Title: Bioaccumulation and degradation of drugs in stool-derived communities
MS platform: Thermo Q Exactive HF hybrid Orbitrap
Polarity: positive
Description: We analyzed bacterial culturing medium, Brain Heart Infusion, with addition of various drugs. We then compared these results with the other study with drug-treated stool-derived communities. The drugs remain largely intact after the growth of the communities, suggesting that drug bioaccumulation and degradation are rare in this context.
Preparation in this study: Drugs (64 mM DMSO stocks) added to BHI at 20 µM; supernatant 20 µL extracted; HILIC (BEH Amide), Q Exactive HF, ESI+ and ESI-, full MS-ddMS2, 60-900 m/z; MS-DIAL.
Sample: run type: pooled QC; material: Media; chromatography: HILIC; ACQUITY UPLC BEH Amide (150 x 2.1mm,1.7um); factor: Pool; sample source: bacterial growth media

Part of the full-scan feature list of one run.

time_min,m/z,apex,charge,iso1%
2.99,695.342,5.6e5,2,81
2.99,249.072,5.0e5,-,-
2.99,474.255,4.4e5,-,-
2.99,418.230,4.1e5,-,-
2.99,587.292,3.9e5,-,-
2.99,258.174,3.9e5,-,-
2.99,457.775,3.7e5,-,-
2.99,291.174,3.7e5,-,-
2.99,287.148,3.3e5,-,-
3.00,347.193,3.3e6,1,12
3.00,213.098,2.6e6,1,16
3.00,208.653,2.5e6,2,24
3.00,318.130,1.9e6,-,-
3.00,375.199,1.4e6,-,-
3.00,219.134,1.2e6,-,-
3.00,473.272,1.1e6,1,26
3.00,662.317,1.1e6,2,91
3.00,416.298,9.4e5,-,-
3.00,416.226,9.3e5,-,-
3.00,314.146,8.6e5,-,-
3.00,221.077,8.4e5,-,-
3.00,578.796,7.8e5,2,68
3.00,226.082,7.0e5,-,-
3.00,534.252,5.7e5,-,-
3.00,588.292,5.6e5,-,-
3.00,225.645,5.3e5,-,-
3.00,445.314,4.1e5,-,-
3.00,406.219,3.7e5,-,-
3.00,340.198,3.4e5,-,-
3.00,358.172,3.4e5,-,-
3.00,330.177,3.3e5,-,-
3.01,266.179,2.3e6,2,29
3.01,319.161,1.6e6,-,-
3.01,251.167,1.5e6,-,-
3.01,388.292,1.4e6,1,20
3.01,294.148,1.4e6,-,-
3.01,222.656,1.3e6,-,-
3.01,194.650,1.1e6,2,27
3.01,489.267,1.0e6,-,-
3.01,523.753,6.9e5,2,65
3.01,230.168,6.2e5,-,-
3.01,322.154,6.1e5,-,-
3.01,233.125,5.6e5,-,-
3.01,244.172,5.5e5,-,-
3.01,406.157,4.8e5,-,-
3.01,377.215,4.6e5,-,-
3.01,256.645,4.0e5,-,-
3.01,376.146,3.8e5,-,-
3.01,287.244,3.7e5,-,-
3.02,270.120,2.7e6,1,10
3.02,333.188,1.7e6,-,-
3.02,338.513,1.6e6,3,50
3.02,649.820,1.6e6,2,69
3.02,163.108,6.5e5,-,-
3.02,349.207,6.3e5,-,-
3.02,374.215,6.1e5,-,-
3.02,323.200,5.4e5,-,-
3.02,409.735,5.2e5,-,-
3.02,429.246,4.6e5,-,-
3.02,258.145,3.5e5,-,-
3.02,349.217,3.2e5,-,-
3.02,277.140,4.8e6,1,12
3.02,327.682,4.4e6,2,30
3.02,377.131,3.4e6,1,17
3.02,361.183,1.6e6,1,14
3.02,467.741,1.2e6,2,51
3.02,277.151,1.1e6,-,-
3.02,346.209,1.0e6,-,-
3.02,377.203,1.0e6,-,-
3.02,215.648,9.1e5,-,-
3.02,526.773,8.9e5,2,57
3.02,473.345,7.3e5,-,-
3.02,414.217,7.0e5,2,44
3.02,654.358,6.7e5,-,-
3.02,405.210,6.7e5,-,-
3.02,363.199,6.6e5,-,-
3.02,525.315,6.1e5,-,-
3.02,237.176,6.1e5,-,-
3.02,244.124,5.6e5,-,-
3.02,287.673,4.1e5,-,-
3.02,294.690,4.1e5,-,-
3.02,279.677,4.1e5,-,-
3.02,448.240,3.9e5,-,-
3.02,803.377,3.5e5,-,-
3.02,459.257,3.3e5,-,-
3.03,397.256,4.4e6,1,20
3.03,591.294,4.1e6,2,61
3.03,387.713,2.1e6,2,45
3.03,199.132,1.7e6,2,24
3.03,404.227,1.4e6,2,24
3.03,325.148,1.3e6,2,36
3.03,205.118,1.2e6,-,-
3.03,551.231,1.2e6,-,-
3.03,271.104,1.2e6,-,-
3.03,376.219,1.1e6,-,-
3.03,332.193,1.0e6,-,-
3.03,360.199,9.6e5,-,-
3.03,213.207,7.7e5,-,-
3.03,383.240,7.2e5,1,24
3.03,273.174,6.3e5,-,-
3.03,618.310,5.8e5,-,-
3.03,307.205,4.7e5,-,-
3.03,315.688,4.3e5,-,-
3.03,287.177,4.2e5,-,-
3.03,258.679,4.1e5,-,-
3.03,238.155,4.0e5,-,-
3.03,418.205,3.7e5,-,-
3.03,287.681,3.7e5,-,-
3.03,286.685,3.6e5,-,-
3.03,434.223,3.3e5,-,-
3.04,262.140,4.8e6,1,10
3.04,289.162,3.3e6,1,12
3.04,290.146,3.3e6,-,-
3.04,335.193,1.3e6,1,18
3.04,295.150,1.2e6,-,-
3.04,201.645,1.2e6,2,22
3.04,252.163,6.7e5,-,-
3.04,402.283,6.6e5,-,-
3.04,391.194,6.3e5,-,-
3.04,489.115,6.2e5,-,-
3.04,408.209,4.5e5,-,-
3.04,298.685,4.2e5,-,-
3.04,294.677,4.0e5,-,-
3.04,366.213,3.6e5,-,-
3.04,259.171,4.4e6,2,27
3.04,404.214,3.8e6,1,13
3.04,517.335,2.8e6,1,27
3.04,518.265,2.0e6,2,64
3.04,362.204,1.9e6,-,-
3.04,266.166,1.5e6,2,21
3.04,374.276,1.2e6,-,-
3.04,380.203,1.1e6,1,19
3.04,363.188,1.1e6,1,18
3.04,432.220,9.4e5,-,-
3.04,187.642,9.1e5,2,15
3.04,319.173,5.8e5,-,-
3.04,252.169,5.0e5,-,-
3.04,265.675,4.1e5,-,-
3.04,272.682,4.1e5,-,-
3.04,251.670,3.9e5,-,-
3.04,419.213,3.6e5,2,60
3.04,230.156,3.4e5,-,-
3.04,623.216,3.2e5,-,-
3.04,390.210,3.1e5,-,-
3.05,173.134,8.8e5,-,-
3.05,237.164,6.9e5,2,31
3.05,391.182,5.7e5,-,-
3.05,146.165,5.7e5,-,-
3.05,410.214,5.0e5,-,-
3.05,401.263,4.8e5,-,-
3.05,476.711,4.2e5,-,-
3.06,349.172,1.8e6,-,-
3.06,390.199,1.4e6,-,-
3.06,238.166,6.4e5,2,26
3.06,518.247,6.0e5,1,36
3.06,377.167,5.0e5,-,-
3.06,551.195,4.4e5,-,-
3.06,401.895,4.3e5,3,82
3.06,515.264,3.8e5,-,-
3.06,491.788,1.9e6,2,57
3.06,259.627,1.5e6,2,21
3.06,328.194,8.3e5,3,45
3.06,300.198,4.3e5,-,-
3.06,587.804,3.6e5,2,60
3.06,388.713,3.5e5,-,-
3.06,243.151,3.3e5,-,-
3.06,400.267,3.2e5,-,-
3.06,308.159,3.1e5,-,-
3.07,420.715,6.2e5,2,41
3.07,200.637,5.8e5,-,-
3.07,587.310,4.2e5,-,-
3.07,484.781,4.1e5,2,42
3.08,284.172,4.4e6,-,-
3.08,142.590,6.7e5,-,-
3.08,151.035,5.9e5,-,-
3.08,156.593,4.7e5,-,-
3.08,201.632,3.5e5,-,-
3.08,380.217,7.9e5,2,43
3.08,187.629,5.2e5,-,-
3.08,173.626,3.2e5,-,-
3.09,90.055,2.7e6,-,-
3.09,477.773,3.6e5,2,41
3.10,166.114,1.0e6,-,-
3.10,352.118,7.3e5,-,-
3.10,285.176,6.0e5,-,-
3.10,346.245,4.7e5,-,-
3.10,216.632,3.3e5,-,-
3.11,303.214,1.8e6,1,14
3.11,118.065,1.6e6,-,-
3.11,152.111,5.2e5,2,15
3.11,312.178,4.6e5,1,14
3.11,275.208,2.4e6,1,15
3.11,266.658,8.2e5,2,30
3.11,412.231,5.0e5,1,17
3.12,532.309,4.1e5,1,21
3.13,357.694,7.2e5,2,40
3.15,322.175,4.7e5,2,36
3.16,118.065,1.9e6,-,-
3.16,390.704,1.1e6,2,34
3.16,426.223,3.7e5,2,63
